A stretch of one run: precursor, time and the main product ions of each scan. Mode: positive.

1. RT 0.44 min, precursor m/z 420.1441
mass=108.0436 | h=13; mass=124.0382 | h=6; mass=156.0124 | h=11; mass=233.1040 | h=100; mass=234.1054 | h=13; mass=318.0659 | h=6

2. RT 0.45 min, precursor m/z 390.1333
mass=108.0436 | h=16; mass=112.0526 | h=6; mass=123.0440 | h=9; mass=124.0405 | h=12; mass=156.0106 | h=16; mass=216.0793 | h=4; mass=224.0905 | h=12; mass=233.1042 | h=100; mass=234.1064 | h=19; mass=240.0837 | h=4; mass=288.0542 | h=23; mass=390.1313 | h=7

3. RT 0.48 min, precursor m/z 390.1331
mass=73.0287 | h=5; mass=85.0768 | h=7; mass=108.0433 | h=35; mass=124.0394 | h=8; mass=133.0494 | h=12; mass=134.0651 | h=5; mass=150.0548 | h=4; mass=153.0405 | h=13; mass=156.0118 | h=39; mass=157.0131 | h=4; mass=224.0892 | h=12; mass=233.1027 | h=100; mass=234.1058 | h=23; mass=240.0902 | h=12; mass=256.0807 | h=6; mass=288.0539 | h=55; mass=289.0637 | h=7; mass=390.1328 | h=9

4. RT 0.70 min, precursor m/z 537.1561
mass=236.0467 | h=100; mass=237.0490 | h=11; mass=238.0432 | h=4; mass=261.0302 | h=6; mass=278.0563 | h=10; mass=280.0724 | h=94; mass=281.0743 | h=12; mass=282.0712 | h=5

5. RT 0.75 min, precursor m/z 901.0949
mass=236.0460 | h=37; mass=237.0477 | h=7; mass=278.0538 | h=9; mass=280.0735 | h=100; mass=281.0772 | h=15; mass=282.0687 | h=8

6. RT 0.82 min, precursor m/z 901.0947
mass=236.0473 | h=41; mass=237.0464 | h=7; mass=261.0319 | h=7; mass=278.0541 | h=13; mass=280.0724 | h=100; mass=281.0744 | h=16

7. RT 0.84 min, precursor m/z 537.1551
mass=236.0469 | h=82; mass=237.0476 | h=10; mass=238.0467 | h=6; mass=261.0332 | h=10; mass=269.0741 | h=8; mass=278.0570 | h=33; mass=280.0721 | h=100; mass=281.0744 | h=14; mass=281.1332 | h=6; mass=313.0690 | h=5

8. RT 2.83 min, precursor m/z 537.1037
mass=243.0553 | h=6; mass=295.1055 | h=4; mass=369.0739 | h=10; mass=397.0727 | h=6; mass=415.0799 | h=31; mass=416.0871 | h=8; mass=431.0755 | h=100; mass=432.0815 | h=26; mass=455.0713 | h=7; mass=457.0926 | h=6; mass=459.0753 | h=9; mass=483.0664 | h=13; mass=484.0731 | h=5; mass=501.0858 | h=6

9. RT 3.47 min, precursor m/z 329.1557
mass=107.0485 | h=13; mass=123.0440 | h=7; mass=145.0639 | h=15; mass=146.0650 | h=4; mass=219.0810 | h=12; mass=221.0951 | h=9; mass=237.0907 | h=18; mass=239.1060 | h=5; mass=247.0751 | h=100; mass=248.0790 | h=14; mass=249.0887 | h=5; mass=265.0839 | h=20; mass=266.0852 | h=4; mass=275.0686 | h=6; mass=283.1120 | h=5; mass=293.0818 | h=5; mass=301.1293 | h=4; mass=327.1732 | h=5

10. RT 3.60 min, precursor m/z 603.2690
mass=227.0588 | h=22; mass=245.0695 | h=37; mass=263.0803 | h=58; mass=264.0847 | h=6; mass=281.0923 | h=4; mass=415.1641 | h=100; mass=416.1686 | h=20; mass=417.1705 | h=6; mass=433.1728 | h=5

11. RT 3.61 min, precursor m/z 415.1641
mass=209.0481 | h=18; mass=227.0589 | h=70; mass=228.0638 | h=7; mass=245.0694 | h=100; mass=246.0744 | h=16; mass=263.0804 | h=94; mass=264.0832 | h=6; mass=281.0901 | h=4; mass=413.2133 | h=4; mass=413.2458 | h=4; mass=415.1678 | h=8

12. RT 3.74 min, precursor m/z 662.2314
mass=249.0910 | h=4; mass=267.1018 | h=21; mass=268.1046 | h=4; mass=295.0968 | h=100; mass=296.1002 | h=19; mass=313.1064 | h=9

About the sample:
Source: Ceratotherium simum simum
Instrument: maXis
Preparation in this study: Fecal extracts from a standard methanol extraction; C18 reversed-phase UHPLC with positive-mode LC-MS/MS on a Bruker maXis Impact.
Study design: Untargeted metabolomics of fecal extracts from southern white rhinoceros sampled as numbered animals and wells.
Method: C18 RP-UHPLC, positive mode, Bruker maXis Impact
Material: feces
Extract: methanol
Title: SD Zoo - TheWilds - Maxis
MassIVE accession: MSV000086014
